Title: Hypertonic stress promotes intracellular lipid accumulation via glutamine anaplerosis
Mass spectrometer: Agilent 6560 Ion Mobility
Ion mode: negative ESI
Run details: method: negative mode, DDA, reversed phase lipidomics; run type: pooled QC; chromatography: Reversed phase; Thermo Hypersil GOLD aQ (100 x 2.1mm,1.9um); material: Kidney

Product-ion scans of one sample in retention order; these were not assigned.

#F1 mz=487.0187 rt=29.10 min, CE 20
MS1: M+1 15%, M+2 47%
#m/z (Th) | Abundance
118.9912 | 19
202.9878 | 19
232.9725 | 41
263.0018 | 43
294.9924 | 27
295.7400 | 25
322.9921 | 100
338.9755 | 31
342.9994 | 74
344.9734 | 20
346.9734 | 23
354.9856 | 53
360.9920 | 23
376.9967 | 35

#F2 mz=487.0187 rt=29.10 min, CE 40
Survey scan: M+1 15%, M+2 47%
#m/z (Th) | Abundance
125.0034 | 29
154.9904 | 24
176.9993 | 25
228.9886 | 26
252.9981 | 54
274.0036 | 23
300.9869 | 34
302.9879 | 100
304.9878 | 60
306.9906 | 32
307.0153 | 75
339.9775 | 57
340.2265 | 43
342.9811 | 38

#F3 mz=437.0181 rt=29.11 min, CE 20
#m/z (Th) | Abundance
112.0688 | 12
122.8933 | 15
171.1203 | 31
216.9926 | 100
248.9991 | 37
256.9752 | 46
265.0179 | 20
272.9982 | 45
332.9783 | 69
337.0184 | 47
349.9854 | 52
368.9773 | 40
394.0172 | 35
424.1609 | 13

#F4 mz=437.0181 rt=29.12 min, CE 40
#m/z (Th) | Abundance
116.9271 | 5
128.9587 | 6
165.0360 | 5
204.9922 | 24
211.9261 | 5
227.0150 | 44
240.9913 | 63
252.9888 | 58
253.9904 | 20
272.9934 | 100
282.9821 | 21
293.0026 | 36
302.9199 | 6
335.2539 | 5

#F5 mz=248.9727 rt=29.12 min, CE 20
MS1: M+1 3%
#m/z (Th) | Abundance
112.0983 | 7
119.1405 | 6
142.9228 | 1
197.0879 | 1
244.0605 | 1
248.9713 | 100

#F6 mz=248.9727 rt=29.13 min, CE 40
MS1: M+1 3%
#m/z (Th) | Abundance
109.7075 | 92
119.9326 | 100
154.6680 | 84
197.2587 | 32
216.4319 | 51
223.5817 | 32

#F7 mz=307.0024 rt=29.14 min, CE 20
#m/z (Th) | Abundance
132.1725 | 79
147.0041 | 7
167.8708 | 8
192.9892 | 30
217.9614 | 9
227.0132 | 100
229.1419 | 8
235.1808 | 10
240.9474 | 17
245.0446 | 8
246.9718 | 57
247.9047 | 16
260.1668 | 13
266.9908 | 79

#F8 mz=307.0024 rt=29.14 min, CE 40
#m/z (Th) | Abundance
104.9926 | 81
129.9635 | 18
159.8693 | 14
161.0676 | 31
167.7943 | 15
190.9911 | 100
200.8591 | 14
245.8780 | 14
262.2289 | 27
278.8971 | 21
281.7144 | 14
289.1188 | 47
292.7204 | 25
304.9261 | 14

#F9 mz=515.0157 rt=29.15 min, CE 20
#m/z (Th) | Abundance
111.0774 | 100
188.9942 | 46
190.9907 | 37
192.1647 | 29
208.9815 | 90
215.0925 | 86
244.9806 | 55
337.8525 | 21
351.0053 | 24
366.9867 | 38
370.9960 | 91
413.9877 | 43
434.9852 | 83
495.0403 | 45

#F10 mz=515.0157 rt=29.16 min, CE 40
#m/z (Th) | Abundance
116.9925 | 59
188.8903 | 100
191.0295 | 50
223.0007 | 92
235.0075 | 73
264.9835 | 55
284.9994 | 98
302.9903 | 60
310.9978 | 75
320.0077 | 72
339.9747 | 37
352.0618 | 46
370.9932 | 53
426.9810 | 41

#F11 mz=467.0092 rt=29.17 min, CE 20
#m/z (Th) | Abundance
136.0821 | 27
195.0059 | 100
238.9877 | 77
260.9985 | 45
280.9914 | 68
297.0012 | 28
302.9810 | 44
326.9844 | 53
362.9962 | 64
381.0539 | 45
382.0105 | 76
401.0121 | 64
447.0312 | 65
460.9525 | 64

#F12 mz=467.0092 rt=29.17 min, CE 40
#m/z (Th) | Abundance
190.9960 | 54
194.9863 | 86
197.0000 | 41
226.1885 | 11
238.1334 | 25
248.9845 | 74
266.9911 | 87
277.0093 | 100
277.0538 | 15
288.9967 | 81
293.1846 | 10
302.9808 | 39
322.9912 | 64
387.0045 | 48

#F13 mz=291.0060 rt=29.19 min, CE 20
#m/z (Th) | Abundance
107.9882 | 5
131.8689 | 8
145.1919 | 6
154.9941 | 62
202.9990 | 63
210.0831 | 6
222.9915 | 99
227.0004 | 100
236.9222 | 5
261.0929 | 11
261.1266 | 10
265.3238 | 6
279.8560 | 7
283.1054 | 5

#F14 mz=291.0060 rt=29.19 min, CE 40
#m/z (Th) | Abundance
101.0474 | 19
104.9685 | 9
136.9921 | 10
183.8044 | 10
195.7770 | 10
202.9761 | 100
229.2268 | 10
248.9623 | 10
267.7697 | 12
270.8334 | 11
272.7258 | 12
273.8859 | 15
278.9029 | 10
284.9741 | 12

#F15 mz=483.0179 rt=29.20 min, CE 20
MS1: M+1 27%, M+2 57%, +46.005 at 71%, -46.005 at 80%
#m/z (Th) | Abundance
142.9931 | 82
152.9981 | 37
234.9843 | 74
238.9978 | 77
244.9834 | 45
267.0078 | 30
288.9877 | 34
299.0157 | 49
310.9988 | 28
330.9972 | 53
338.9858 | 100
339.0185 | 49
344.0025 | 44
358.9714 | 67

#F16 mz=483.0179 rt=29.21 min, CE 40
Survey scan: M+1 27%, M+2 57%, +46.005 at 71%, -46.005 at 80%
#m/z (Th) | Abundance
202.9908 | 17
222.9957 | 54
223.7949 | 7
251.9951 | 7
252.9929 | 100
255.2720 | 8
262.2173 | 45
264.9896 | 32
268.9867 | 18
271.9754 | 7
290.9904 | 87
296.9991 | 56
308.7445 | 10
309.3210 | 8

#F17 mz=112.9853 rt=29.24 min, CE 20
#m/z (Th) | Abundance
102.4783 | 100
104.9568 | 83
106.9295 | 63

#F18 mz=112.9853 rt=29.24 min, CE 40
#m/z (Th) | Abundance
107.3640 | 100

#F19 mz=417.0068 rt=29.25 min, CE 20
#m/z (Th) | Abundance
180.9885 | 68
216.9874 | 100
221.0051 | 46
238.2248 | 78
240.9744 | 79
243.1097 | 50
252.9832 | 72
256.9977 | 83
288.9821 | 36
316.9893 | 54
329.0891 | 45
336.9935 | 64
377.0295 | 27
398.9897 | 57

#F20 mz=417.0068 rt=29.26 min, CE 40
#m/z (Th) | Abundance
147.9295 | 37
152.0076 | 41
152.1189 | 9
161.0010 | 16
166.9926 | 100
178.9908 | 31
192.9894 | 76
199.9883 | 75
203.0085 | 53
252.9881 | 63
290.9920 | 8
306.6959 | 13
329.8265 | 9
368.3477 | 55

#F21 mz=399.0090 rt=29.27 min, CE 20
#m/z (Th) | Abundance
156.1071 | 43
197.0986 | 100
200.9940 | 41
210.9982 | 77
223.0000 | 45
224.9813 | 24
228.9940 | 40
240.2127 | 58
240.9922 | 58
254.9967 | 35
293.0019 | 71
318.9762 | 85
336.7449 | 36
360.9961 | 41

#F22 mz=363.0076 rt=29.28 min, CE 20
#m/z (Th) | Abundance
132.0154 | 17
132.0487 | 29
169.0266 | 46
214.9894 | 40
226.9931 | 34
228.9836 | 71
235.1533 | 70
244.9855 | 56
254.9864 | 49
266.0032 | 12
266.9848 | 73
282.8651 | 11
287.8631 | 12
302.9854 | 100

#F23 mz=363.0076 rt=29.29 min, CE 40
#m/z (Th) | Abundance
124.1404 | 14
128.9944 | 100
140.9960 | 94
181.9050 | 12
214.9907 | 72
233.1379 | 11
286.0492 | 17
293.1846 | 12
297.3006 | 12
304.2167 | 15
319.9070 | 13
335.9796 | 12
350.7186 | 12
354.9700 | 18

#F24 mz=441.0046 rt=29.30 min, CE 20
#m/z (Th) | Abundance
188.9940 | 81
220.9848 | 99
237.0189 | 45
250.9877 | 85
266.9889 | 52
277.0108 | 38
301.0655 | 64
316.9778 | 24
327.0056 | 68
341.0347 | 82
360.9897 | 67
380.9607 | 80
381.9839 | 81
402.0052 | 100

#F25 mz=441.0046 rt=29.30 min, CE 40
#m/z (Th) | Abundance
120.1521 | 7
154.9837 | 45
188.9649 | 15
222.1440 | 8
222.9985 | 35
257.0065 | 52
266.9713 | 82
266.9863 | 100
270.9910 | 17
280.9825 | 30
320.9949 | 43
416.9811 | 17
436.8712 | 7
438.8063 | 7

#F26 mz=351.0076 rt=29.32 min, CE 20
#m/z (Th) | Abundance
117.9746 | 19
135.0984 | 9
151.1767 | 18
176.9882 | 43
206.9474 | 9
230.9584 | 68
278.1211 | 8
290.9872 | 81
294.2929 | 9
310.9908 | 100
311.6869 | 8
323.2425 | 10
325.0013 | 7
348.0525 | 39

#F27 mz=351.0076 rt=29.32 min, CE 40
#m/z (Th) | Abundance
124.8503 | 24
126.0929 | 14
142.9913 | 100
143.0147 | 14
166.0604 | 11
167.8708 | 11
171.0892 | 10
198.0376 | 32
200.9478 | 11
205.0045 | 51
214.9941 | 54
244.9828 | 43
267.0037 | 53
282.8476 | 13

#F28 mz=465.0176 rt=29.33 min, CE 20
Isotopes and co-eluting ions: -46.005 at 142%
#m/z (Th) | Abundance
110.0829 | 22
112.9842 | 66
128.0767 | 23
206.9869 | 49
250.9933 | 44
252.9867 | 42
300.9874 | 77
301.9959 | 36
322.9738 | 29
333.9897 | 21
340.9963 | 57
356.9756 | 43
364.9843 | 100
427.0074 | 47

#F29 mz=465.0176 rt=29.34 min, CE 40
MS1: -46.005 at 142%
#m/z (Th) | Abundance
202.2184 | 8
211.1478 | 13
232.9362 | 10
238.9887 | 100
241.0074 | 27
253.8408 | 10
261.0157 | 94
262.9895 | 10
268.9789 | 53
280.9852 | 21
290.9871 | 57
308.9778 | 68
337.3639 | 11
344.9923 | 95

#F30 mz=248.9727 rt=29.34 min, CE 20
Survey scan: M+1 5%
#m/z (Th) | Abundance
170.3802 | 4
234.3233 | 6
235.1808 | 1
248.9725 | 100

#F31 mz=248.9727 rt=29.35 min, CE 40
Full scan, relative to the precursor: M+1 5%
#m/z (Th) | Abundance
115.9367 | 26
120.9805 | 6
218.9532 | 33
229.9398 | 6
244.8541 | 11
248.9734 | 100

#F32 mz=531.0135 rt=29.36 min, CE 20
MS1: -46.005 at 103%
#m/z (Th) | Abundance
218.9892 | 42
248.9807 | 65
291.0056 | 100
319.0331 | 51
324.9855 | 91
327.6913 | 31
338.9864 | 39
340.9838 | 64
360.0054 | 49
370.9732 | 49
387.0000 | 44
387.9877 | 30
406.9962 | 60
485.1989 | 35

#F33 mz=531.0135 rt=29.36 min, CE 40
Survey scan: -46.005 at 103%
#m/z (Th) | Abundance
193.2451 | 28
228.9878 | 27
240.9836 | 21
253.0106 | 22
269.9851 | 24
279.0072 | 34
284.0115 | 27
288.9918 | 100
290.9802 | 17
300.9701 | 27
306.9959 | 34
346.9691 | 49
349.0090 | 40
382.9151 | 29

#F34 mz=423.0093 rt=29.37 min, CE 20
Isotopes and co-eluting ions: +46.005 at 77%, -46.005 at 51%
#m/z (Th) | Abundance
130.8488 | 25
130.9966 | 44
226.9892 | 14
235.9563 | 33
254.9836 | 62
278.9877 | 100
282.9986 | 35
298.9875 | 44
308.2012 | 38
326.8969 | 14
344.9977 | 45
379.2793 | 55
382.3955 | 12
382.9755 | 55

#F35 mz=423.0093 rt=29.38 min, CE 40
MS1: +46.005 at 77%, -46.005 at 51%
#m/z (Th) | Abundance
134.9869 | 39
154.9927 | 37
177.2091 | 8
186.1165 | 6
226.9904 | 100
227.0207 | 6
246.9969 | 19
275.2339 | 10
290.9825 | 21
291.8289 | 13
302.9903 | 34
322.1433 | 7
325.3399 | 7
331.7931 | 15

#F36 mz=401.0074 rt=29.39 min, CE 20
#m/z (Th) | Abundance
154.9938 | 56
165.7917 | 9
188.8060 | 5
209.0218 | 57
228.1219 | 6
234.9992 | 19
252.7784 | 7
287.2972 | 7
312.9695 | 100
313.0050 | 8
321.2396 | 4
340.9788 | 54
357.0118 | 46
388.6685 | 14

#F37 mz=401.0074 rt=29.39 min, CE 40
#m/z (Th) | Abundance
123.8975 | 100
124.0041 | 17
150.9977 | 33
155.9993 | 41
184.9950 | 99
190.2083 | 13
202.9930 | 99
213.1127 | 39
233.7328 | 12
255.0055 | 71
266.9813 | 62
288.1227 | 12
290.9859 | 77
319.7610 | 33

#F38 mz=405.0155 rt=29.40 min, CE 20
#m/z (Th) | Abundance
107.8689 | 11
210.9801 | 35
242.9862 | 86
251.2551 | 8
254.9839 | 100
256.9863 | 37
269.0056 | 30
281.0030 | 26
295.9952 | 7
297.7443 | 11
306.9762 | 52
324.9923 | 7
364.9904 | 51
375.2938 | 47

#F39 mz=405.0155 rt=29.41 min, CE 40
#m/z (Th) | Abundance
101.1348 | 15
119.0306 | 96
141.0916 | 16
147.8695 | 30
156.8244 | 8
190.9890 | 39
192.9893 | 64
203.8512 | 8
230.9843 | 88
240.9912 | 100
256.9846 | 37
317.1396 | 54
348.6577 | 10
353.3609 | 15

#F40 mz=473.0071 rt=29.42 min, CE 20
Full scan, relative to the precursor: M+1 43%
#m/z (Th) | Abundance
147.0070 | 26
200.0125 | 14
211.0316 | 24
227.0121 | 28
250.9921 | 15
284.9911 | 45
304.9808 | 20
315.9334 | 14
327.0000 | 66
368.9782 | 23
372.9890 | 21
433.0136 | 36
452.9783 | 16
453.0211 | 100

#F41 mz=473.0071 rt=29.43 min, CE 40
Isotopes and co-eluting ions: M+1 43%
#m/z (Th) | Abundance
104.9953 | 73
142.9912 | 100
165.0183 | 69
166.0165 | 71
172.9958 | 52
195.0675 | 11
221.9107 | 11
229.0231 | 50
232.9850 | 58
289.0100 | 10
308.9780 | 88
316.9836 | 55
352.9664 | 48
364.9802 | 74

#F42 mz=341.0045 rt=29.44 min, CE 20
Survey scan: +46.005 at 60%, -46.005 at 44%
#m/z (Th) | Abundance
137.0654 | 4
143.1391 | 5
196.1713 | 4
216.9893 | 57
244.9804 | 21
246.8111 | 5
251.9819 | 27
254.9837 | 100
256.9807 | 65
271.0009 | 57
285.3322 | 7
295.3017 | 4
297.0137 | 17
318.6707 | 5

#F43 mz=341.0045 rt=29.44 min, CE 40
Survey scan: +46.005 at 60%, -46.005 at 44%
#m/z (Th) | Abundance
100.0351 | 6
100.9051 | 7
104.9649 | 6
115.9342 | 28
119.0476 | 100
141.1577 | 7
164.9853 | 81
186.8476 | 6
205.0016 | 86
234.0093 | 6
252.9110 | 10
294.0186 | 13
297.8643 | 13
310.9354 | 6

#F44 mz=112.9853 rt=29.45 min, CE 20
#m/z (Th) | Abundance
106.9825 | 100

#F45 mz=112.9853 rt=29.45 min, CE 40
#m/z (Th) | Abundance
101.5165 | 100
106.1713 | 8
109.7220 | 5

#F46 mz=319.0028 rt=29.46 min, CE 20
#m/z (Th) | Abundance
108.9887 | 61
154.8496 | 12
166.9901 | 100
204.9858 | 94
208.7657 | 19
209.0212 | 8
214.9917 | 11
222.0964 | 7
232.9854 | 51
238.9861 | 67
240.8915 | 7
249.8023 | 9
300.0405 | 14
310.1818 | 12

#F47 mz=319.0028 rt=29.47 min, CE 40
#m/z (Th) | Abundance
103.9158 | 8
104.9961 | 31
114.0094 | 10
129.8248 | 7
140.9945 | 53
152.9919 | 47
164.1083 | 11
218.0692 | 8
255.8945 | 11
263.8755 | 12
291.8763 | 7
293.1846 | 7
307.8594 | 8
315.2037 | 100

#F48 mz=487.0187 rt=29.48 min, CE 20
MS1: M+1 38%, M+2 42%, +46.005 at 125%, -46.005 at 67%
#m/z (Th) | Abundance
258.9792 | 90
305.0199 | 53
322.9944 | 63
334.9926 | 69
342.9995 | 21
358.9744 | 52
360.9851 | 38
362.9811 | 100
373.0648 | 74
380.9993 | 75
382.9768 | 29
400.0063 | 72
446.9717 | 42
481.2234 | 52

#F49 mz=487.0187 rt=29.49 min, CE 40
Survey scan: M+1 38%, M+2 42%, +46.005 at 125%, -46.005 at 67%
#m/z (Th) | Abundance
108.9885 | 46
119.0457 | 17
175.8510 | 7
185.0023 | 15
217.0025 | 25
275.0821 | 17
302.9847 | 100
318.9998 | 37
319.0368 | 5
323.0133 | 48
331.0010 | 8
346.9895 | 10
396.0100 | 6
423.7258 | 50

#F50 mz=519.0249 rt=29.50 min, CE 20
#m/z (Th) | Abundance
129.0562 | 100
195.0428 | 47
202.9734 | 82
242.9835 | 71
300.9875 | 33
314.9777 | 75
353.0088 | 33
354.9954 | 62
372.9688 | 39
375.0079 | 56
394.9950 | 44
414.9807 | 53
433.1973 | 40
458.9897 | 64

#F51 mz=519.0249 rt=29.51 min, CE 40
#m/z (Th) | Abundance
116.9949 | 80
134.9893 | 21
145.0511 | 85
151.0752 | 49
186.9978 | 75
198.9769 | 50
206.9825 | 39
222.9799 | 49
266.9874 | 77
284.9895 | 70
302.9843 | 28
306.9783 | 100
312.0031 | 22
314.9810 | 98

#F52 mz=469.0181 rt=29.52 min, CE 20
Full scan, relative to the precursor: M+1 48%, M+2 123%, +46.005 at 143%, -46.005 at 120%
#m/z (Th) | Abundance
182.9879 | 34
185.0045 | 42
254.9845 | 35
264.9892 | 77
278.9852 | 39
284.9974 | 30
294.9806 | 43
305.0004 | 100
332.9830 | 36
338.9945 | 28
368.9831 | 41
391.0047 | 46
413.9917 | 40
447.4494 | 75

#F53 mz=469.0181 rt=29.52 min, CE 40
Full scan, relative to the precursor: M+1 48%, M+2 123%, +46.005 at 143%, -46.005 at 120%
#m/z (Th) | Abundance
114.0763 | 7
152.9995 | 51
178.9908 | 10
244.9863 | 61
248.9959 | 19
252.9832 | 55
264.9850 | 100
278.9945 | 41
284.9996 | 80
293.2620 | 7
298.9842 | 38
338.4184 | 23
346.3049 | 10
353.0991 | 17

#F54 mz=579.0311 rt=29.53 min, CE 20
#m/z (Th) | Abundance
288.9854 | 51
318.9837 | 38
324.9558 | 100
343.9814 | 62
357.9839 | 84
360.9851 | 36
362.0158 | 81
367.0053 | 38
374.9818 | 79
385.0125 | 37
418.9939 | 86
434.9762 | 71
453.0019 | 62
559.0099 | 35

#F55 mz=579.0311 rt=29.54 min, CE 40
#m/z (Th) | Abundance
182.9860 | 69
208.9966 | 49
232.9518 | 62
258.9973 | 57
278.9850 | 100
282.9901 | 52
340.9810 | 58
351.0026 | 77
355.0162 | 73
398.9982 | 57
403.2776 | 48
415.9755 | 66
450.9963 | 82
458.9896 | 46

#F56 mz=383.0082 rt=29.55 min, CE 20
#m/z (Th) | Abundance
132.9891 | 75
187.0015 | 20
189.1732 | 13
218.9999 | 30
238.9922 | 43
246.9963 | 100
256.9829 | 33
266.9539 | 44
266.9870 | 33
311.7601 | 8
343.0004 | 16
356.0400 | 38
363.0122 | 38
377.9959 | 9

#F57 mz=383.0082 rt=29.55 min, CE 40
#m/z (Th) | Abundance
121.0264 | 12
140.9973 | 100
152.9304 | 11
196.9961 | 35
206.9846 | 71
211.0164 | 29
211.1427 | 14
216.9846 | 98
226.9931 | 59
228.9908 | 79
240.9917 | 45
281.8720 | 14
349.6645 | 17
367.0849 | 12

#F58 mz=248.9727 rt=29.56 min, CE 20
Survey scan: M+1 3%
#m/z (Th) | Abundance
248.9706 | 100

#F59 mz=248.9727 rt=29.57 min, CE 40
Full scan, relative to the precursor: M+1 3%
#m/z (Th) | Abundance
111.6753 | 100
120.4953 | 37
156.8723 | 41
193.4055 | 30
225.6242 | 30
242.4825 | 22

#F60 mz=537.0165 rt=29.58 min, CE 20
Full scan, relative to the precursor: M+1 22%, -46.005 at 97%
#m/z (Th) | Abundance
174.9943 | 17
185.0232 | 30
281.0435 | 23
313.0112 | 23
322.9895 | 36
330.1374 | 25
332.9832 | 22
334.9871 | 21
350.0320 | 39
352.9834 | 100
372.9822 | 29
392.9941 | 47
406.9748 | 19
413.0026 | 29

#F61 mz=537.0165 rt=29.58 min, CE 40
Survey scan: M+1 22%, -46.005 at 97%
#m/z (Th) | Abundance
156.9888 | 51
175.0413 | 99
193.0055 | 69
202.9066 | 78
221.0040 | 38
226.9704 | 46
230.9824 | 44
240.9827 | 46
265.9296 | 37
278.9842 | 43
303.9967 | 79
341.0410 | 100
352.9824 | 96
397.4092 | 49

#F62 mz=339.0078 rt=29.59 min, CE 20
#m/z (Th) | Abundance
109.9943 | 34
114.8540 | 6
116.9927 | 20
148.0887 | 100
148.9836 | 29
154.9889 | 77
164.1172 | 6
184.8522 | 9
190.9907 | 22
204.9858 | 78
212.7979 | 11
243.2898 | 7
280.9864 | 75
299.2039 | 9

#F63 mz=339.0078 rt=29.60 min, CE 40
#m/z (Th) | Abundance
114.9767 | 6
120.9849 | 44
123.0439 | 25
129.9754 | 7
136.9856 | 100
137.0114 | 8
150.9945 | 41
164.2152 | 8
183.0463 | 7
188.8906 | 7
197.0260 | 56
208.9709 | 9
220.7574 | 7
278.9844 | 59

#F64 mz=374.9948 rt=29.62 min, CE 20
#m/z (Th) | Abundance
112.9843 | 78
142.9930 | 38
178.9893 | 84
228.9894 | 41
249.0001 | 54
250.0167 | 83
260.1275 | 15
266.9859 | 100
286.0215 | 65
287.8231 | 28
296.9753 | 64
325.8041 | 14
341.8110 | 15
367.2382 | 23

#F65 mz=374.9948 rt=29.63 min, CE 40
#m/z (Th) | Abundance
105.0530 | 10
129.9635 | 10
152.9980 | 74
154.9847 | 100
157.0084 | 86
164.9958 | 8
190.0932 | 7
215.9761 | 77
223.8791 | 85
271.7898 | 12
275.0082 | 67
308.0302 | 14
308.6773 | 11
362.7481 | 7

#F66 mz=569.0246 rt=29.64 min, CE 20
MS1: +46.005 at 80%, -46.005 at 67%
#m/z (Th) | Abundance
150.9999 | 46
180.9887 | 87
305.0211 | 47
327.0044 | 42
332.9969 | 44
364.9823 | 87
377.0042 | 43
395.1259 | 47
404.9965 | 100
406.9653 | 63
424.9939 | 74
449.0071 | 51
473.9802 | 71
509.0186 | 59

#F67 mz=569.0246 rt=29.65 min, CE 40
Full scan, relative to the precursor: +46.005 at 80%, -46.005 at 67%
#m/z (Th) | Abundance
112.9860 | 19
177.9936 | 41
267.0051 | 20
307.0179 | 27
317.9741 | 26
322.9937 | 16
330.9938 | 16
334.9893 | 15
342.9816 | 15
343.9991 | 25
352.9827 | 19
364.9809 | 100
365.0119 | 32
378.9810 | 17

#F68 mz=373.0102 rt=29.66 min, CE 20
#m/z (Th) | Abundance
122.0728 | 10
152.9953 | 66
153.0160 | 8
154.9578 | 9
178.9921 | 49
210.9970 | 46
248.9945 | 53
250.0008 | 74
272.9783 | 51
292.3636 | 11
312.0222 | 30
322.6677 | 9
353.7006 | 100
360.1116 | 8

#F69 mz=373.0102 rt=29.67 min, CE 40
#m/z (Th) | Abundance
107.8617 | 7
116.9966 | 100
137.9419 | 12
176.9966 | 85
178.9828 | 77
187.0016 | 10
213.2495 | 7
266.9838 | 51
276.3078 | 9
276.6948 | 29
289.9906 | 8
291.0988 | 9
315.8083 | 10
345.1866 | 8

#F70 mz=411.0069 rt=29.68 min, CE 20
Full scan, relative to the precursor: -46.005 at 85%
#m/z (Th) | Abundance
126.0380 | 9
187.9280 | 10
200.9281 | 9
228.8946 | 9
243.0224 | 48
270.9747 | 38
277.7924 | 79
284.9907 | 38
304.9836 | 42
310.9954 | 100
312.9883 | 51
355.7892 | 8
362.7813 | 9
406.3298 | 8

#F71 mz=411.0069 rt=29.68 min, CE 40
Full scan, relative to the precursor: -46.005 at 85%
#m/z (Th) | Abundance
116.9922 | 100
134.1500 | 29
167.0610 | 13
204.9837 | 64
256.2228 | 14
256.9827 | 80
270.9974 | 46
276.7530 | 9
276.9844 | 10
323.1262 | 18
346.2603 | 18
360.7773 | 11
366.3459 | 12
390.8930 | 9

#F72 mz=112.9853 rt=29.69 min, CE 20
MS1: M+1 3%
#m/z (Th) | Abundance
112.4124 | 34
113.3237 | 100

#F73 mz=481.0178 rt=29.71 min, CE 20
#m/z (Th) | Abundance
170.9890 | 25
272.9969 | 24
276.9789 | 53
302.9872 | 39
309.0106 | 40
310.9930 | 19
314.9877 | 31
329.9915 | 34
336.9893 | 100
340.9963 | 43
356.9794 | 63
377.0056 | 45
378.9952 | 40
420.9679 | 42

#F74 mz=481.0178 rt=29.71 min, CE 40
#m/z (Th) | Abundance
110.9869 | 58
142.9312 | 10
142.9930 | 70
165.0006 | 46
191.0116 | 67
202.9898 | 92
210.9819 | 25
219.8956 | 10
252.9838 | 41
274.0134 | 59
296.9904 | 54
306.9790 | 100
332.8959 | 14
375.1017 | 14

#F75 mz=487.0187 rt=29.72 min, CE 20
#m/z (Th) | Abundance
130.1038 | 28
153.1497 | 28
183.1037 | 86
272.9902 | 100
279.2426 | 71
292.9836 | 37
313.0148 | 41
322.9914 | 38
338.9820 | 68
342.9982 | 74
367.0048 | 31
369.3400 | 33
466.6916 | 50
466.9859 | 41

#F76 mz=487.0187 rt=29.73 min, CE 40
#m/z (Th) | Abundance
137.0087 | 22
139.0654 | 30
140.9957 | 37
256.9886 | 35
261.0169 | 17
266.9839 | 19
295.0020 | 13
298.9890 | 29
302.9878 | 100
316.9841 | 8
342.9684 | 21
356.9856 | 16
373.9991 | 34
388.9792 | 55

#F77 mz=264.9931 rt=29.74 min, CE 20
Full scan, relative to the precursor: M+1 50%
#m/z (Th) | Abundance
153.0637 | 6
164.9930 | 100
165.0316 | 8
178.9900 | 88
190.1076 | 5
202.9586 | 6
206.2309 | 7
216.8080 | 6
216.9828 | 64
224.0342 | 12
234.1689 | 7
250.9356 | 11
251.8782 | 7
256.9460 | 5

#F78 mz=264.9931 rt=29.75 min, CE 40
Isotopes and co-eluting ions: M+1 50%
#m/z (Th) | Abundance
109.9333 | 8
122.0383 | 11
126.9570 | 13
148.8731 | 5
156.9907 | 76
157.0334 | 4
169.0350 | 4
197.0146 | 8
198.9322 | 5
204.9998 | 26
211.0316 | 5
216.9837 | 100
255.1277 | 8
258.1016 | 5

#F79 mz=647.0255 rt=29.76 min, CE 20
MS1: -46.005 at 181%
#m/z (Th) | Abundance
224.9999 | 72
242.9896 | 91
300.9876 | 100
319.0388 | 47
373.0046 | 70
416.9928 | 77
418.9865 | 39
422.9752 | 41
437.0026 | 67
437.0399 | 64
442.9719 | 38
499.0377 | 62
502.9869 | 56
558.2292 | 50

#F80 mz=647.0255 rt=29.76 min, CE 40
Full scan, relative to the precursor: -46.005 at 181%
#m/z (Th) | Abundance
116.9961 | 100
136.9832 | 62
210.9866 | 86
215.0186 | 74
254.0038 | 50
266.9827 | 66
326.9850 | 57
334.9907 | 73
363.9886 | 63
374.9871 | 76
385.9935 | 75
390.9758 | 50
442.9679 | 57
461.0203 | 68

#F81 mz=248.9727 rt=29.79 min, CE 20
#m/z (Th) | Abundance
108.9931 | 4
121.0723 | 1
146.8482 | 1
159.8673 | 1
248.9738 | 100

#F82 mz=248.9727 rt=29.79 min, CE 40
#m/z (Th) | Abundance
155.8810 | 5
160.1776 | 100
202.8099 | 6

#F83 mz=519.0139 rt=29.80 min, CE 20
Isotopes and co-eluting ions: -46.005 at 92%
#m/z (Th) | Abundance
103.8698 | 29
122.9976 | 36
229.0548 | 79
231.0239 | 37
265.0110 | 54
303.0053 | 41
328.9838 | 28
334.9897 | 52
349.0217 | 34
354.9969 | 100
369.0105 | 82
376.9768 | 38
378.9757 | 61
473.2659 | 35

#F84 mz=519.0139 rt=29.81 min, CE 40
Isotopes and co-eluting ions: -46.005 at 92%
#m/z (Th) | Abundance
126.9993 | 60
146.9830 | 39
161.0020 | 34
214.9951 | 38
268.9887 | 44
274.9283 | 13
285.0027 | 34
286.9967 | 50
314.9825 | 100
334.9860 | 59
378.9940 | 58
468.6924 | 16
502.1539 | 12
508.1082 | 15

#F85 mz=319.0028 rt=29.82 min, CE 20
#m/z (Th) | Abundance
144.9920 | 38
153.8518 | 12
156.9936 | 89
183.0025 | 64
188.9939 | 57
194.9860 | 100
202.9880 | 87
230.9903 | 9
232.9628 | 11
254.9888 | 19
268.9822 | 75
275.3435 | 12
284.2675 | 18
297.7206 | 65

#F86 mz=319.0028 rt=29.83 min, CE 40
#m/z (Th) | Abundance
105.0245 | 11
113.0463 | 15
172.0680 | 61
173.1094 | 11
174.0943 | 19
187.8327 | 13
209.1268 | 12
213.9345 | 19
226.1176 | 24
245.1417 | 15
247.0190 | 100
248.9953 | 81
298.9664 | 13
299.9832 | 16

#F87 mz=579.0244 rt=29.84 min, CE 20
#m/z (Th) | Abundance
147.0026 | 40
199.0014 | 40
218.9880 | 88
220.9813 | 100
334.9745 | 43
368.9808 | 84
394.9919 | 45
412.9603 | 68
414.7577 | 42
415.0320 | 72
416.9915 | 91
458.9880 | 43
499.0149 | 58
540.9942 | 67

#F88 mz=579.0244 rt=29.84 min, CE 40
#m/z (Th) | Abundance
112.9872 | 55
197.0012 | 57
294.9973 | 44
296.9897 | 49
304.9863 | 86
308.9910 | 47
318.9762 | 100
320.9779 | 54
330.9612 | 45
345.9974 | 34
354.9841 | 58
394.9796 | 72
395.0145 | 35
576.0204 | 65

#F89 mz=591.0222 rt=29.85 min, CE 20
#m/z (Th) | Abundance
260.9699 | 47
267.0046 | 75
272.9955 | 84
281.0047 | 93
348.9902 | 61
386.9734 | 56
387.0204 | 77
388.9911 | 61
398.9832 | 71
403.0165 | 89
467.0305 | 56
472.9507 | 100
548.3654 | 52
571.0595 | 52

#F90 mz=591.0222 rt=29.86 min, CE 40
#m/z (Th) | Abundance
111.0810 | 84
143.9964 | 48
210.9985 | 82
223.0008 | 80
253.0033 | 45
267.0074 | 72
312.9869 | 57
327.0054 | 78
329.9886 | 51
338.9777 | 77
358.9904 | 72
364.9895 | 56
412.9883 | 76
422.9817 | 100

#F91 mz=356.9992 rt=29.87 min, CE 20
#m/z (Th) | Abundance
104.9960 | 23
132.0110 | 100
132.0386 | 8
138.0157 | 28
190.9921 | 43
228.9841 | 14
232.9841 | 96
264.0054 | 7
268.9842 | 76
297.1155 | 10
316.9854 | 50
317.9875 | 67
326.3315 | 7
351.1028 | 8
